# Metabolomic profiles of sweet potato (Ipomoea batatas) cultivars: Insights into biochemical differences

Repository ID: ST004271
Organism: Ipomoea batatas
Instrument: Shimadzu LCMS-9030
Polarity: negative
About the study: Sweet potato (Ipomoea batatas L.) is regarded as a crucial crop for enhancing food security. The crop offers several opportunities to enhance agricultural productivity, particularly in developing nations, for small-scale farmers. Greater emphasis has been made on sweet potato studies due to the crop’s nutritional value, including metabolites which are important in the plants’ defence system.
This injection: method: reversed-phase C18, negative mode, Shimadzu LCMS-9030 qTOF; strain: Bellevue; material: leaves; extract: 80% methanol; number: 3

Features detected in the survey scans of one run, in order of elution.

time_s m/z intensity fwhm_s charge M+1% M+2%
207 945.198 9.2e2 4 - - -
207 683.185 1.4e3 4 - - -
207 523.121 1.3e3 5 - - -
207 545.152 1.0e3 4 - - -
207 525.123 1.0e3 2 - - -
207 423.094 1.0e3 4 - - -
207 391.065 9.1e2 4 - - -
207 377.055 3.3e3 5 1 19 -
207 449.109 2.0e3 5 1 37 -
207 481.136 1.5e3 4 - - -
207 965.236 1.1e3 5 - - -
207 516.144 9.1e2 4 - - -
207 325.049 2.3e3 4 - - -
207 467.132 2.1e3 4 - - -
207 447.094 1.1e3 5 - - -
208 651.159 2.6e3 4 1 44 -
208 579.147 1.5e3 3 - - -
208 595.137 1.4e3 2 - - -
208 449.203 1.1e3 8 - - -
208 469.136 1.1e3 6 - - -
208 357.060 3.0e3 4 - - -
208 335.077 2.5e3 5 - - -
208 501.119 2.5e3 6 - - -
208 643.162 1.1e3 4 - - -
208 767.185 9.3e2 3 - - -
208 207.051 2.5e3 4 - - -
208 865.199 2.3e3 4 1 60 -
208 977.222 2.3e3 8 1 66 -
208 803.198 1.6e3 5 - - -
208 473.131 1.3e3 4 - - -
208 819.233 1.2e3 5 - - -
208 488.107 1.2e3 7 - - -
208 543.046 3.8e3 3 - - -
208 481.100 2.5e3 4 1 49 -
208 488.150 1.0e3 7 - - -
208 817.185 9.6e2 4 - - -
208 555.124 1.7e3 4 - - -
208 297.062 1.7e3 3 - - -
208 737.191 1.7e3 3 - - -
208 651.661 9.5e2 5 - - -
208 309.063 9.3e2 3 - - -
208 949.228 9.2e2 4 - - -
209 407.045 2.2e3 5 - - -
209 499.110 1.9e3 3 1 33 -
209 547.147 1.0e3 4 - - -
209 445.107 1.7e3 4 2 64 -
209 893.227 1.5e3 3 - - -
209 497.128 1.1e3 4 - - -
209 479.119 9.5e2 5 - - -
209 535.134 9.4e2 3 - - -
209 781.198 9.2e2 3 - - -
209 636.142 9.8e2 5 - - -
209 544.049 9.7e2 4 - - -
209 535.140 9.5e2 7 - - -
209 923.248 3.8e3 4 1 47 -
209 327.051 1.9e3 6 - - -
209 737.173 1.6e3 5 1 62 -
210 805.187 1.2e3 3 - - -
210 593.110 1.1e3 6 - - -
210 441.162 1.0e3 5 - - -
210 353.582 1.5e3 1 - - -
211 659.166 3.5e3 5 1 39 -
211 353.302 1.2e3 2 - - -
211 931.220 2.4e3 4 1 49 -
211 353.698 9.8e2 1 - - -
211 503.117 9.7e2 5 - - -
211 980.241 2.2e3 4 1 64 -
211 515.123 2.1e3 4 - - -
211 771.199 2.0e3 5 1 46 -
211 717.172 1.8e3 4 1 40 -
211 457.136 1.5e3 5 - - -
211 303.087 1.2e3 4 - - -
211 681.149 2.4e3 4 1 38 -
211 353.781 1.0e3 2 - - -
212 475.118 3.3e3 5 - - -
212 466.113 2.6e3 5 - - -
212 353.484 1.2e3 3 - - -
212 751.151 1.0e3 11 - - -
212 354.302 9.7e2 5 - - -
212 973.230 9.1e2 6 - - -
212 354.433 1.1e3 2 - - -
212 733.167 1.2e3 7 - - -
212 354.187 9.4e2 5 2 57 -
212 711.163 1.4e3 3 - - -
212 354.232 1.2e3 5 - - -
213 461.167 2.3e3 5 1 29 -
213 466.613 1.2e3 5 - - -
213 715.169 1.1e3 3 - - -
213 599.201 1.1e3 5 - - -
213 353.603 1.0e3 2 - - -
213 354.208 1.4e3 6 - - -
213 376.074 1.1e3 6 - - -
213 192.060 1.9e3 6 - - -
213 710.193 1.6e3 4 - - -
213 475.620 1.5e3 5 - - -
213 353.983 1.1e3 2 - - -
213 785.155 1.7e3 6 1 48 -
213 827.225 9.0e2 4 - - -
214 929.217 3.1e3 3 1 57 -
214 707.325 1.1e3 2 - - -
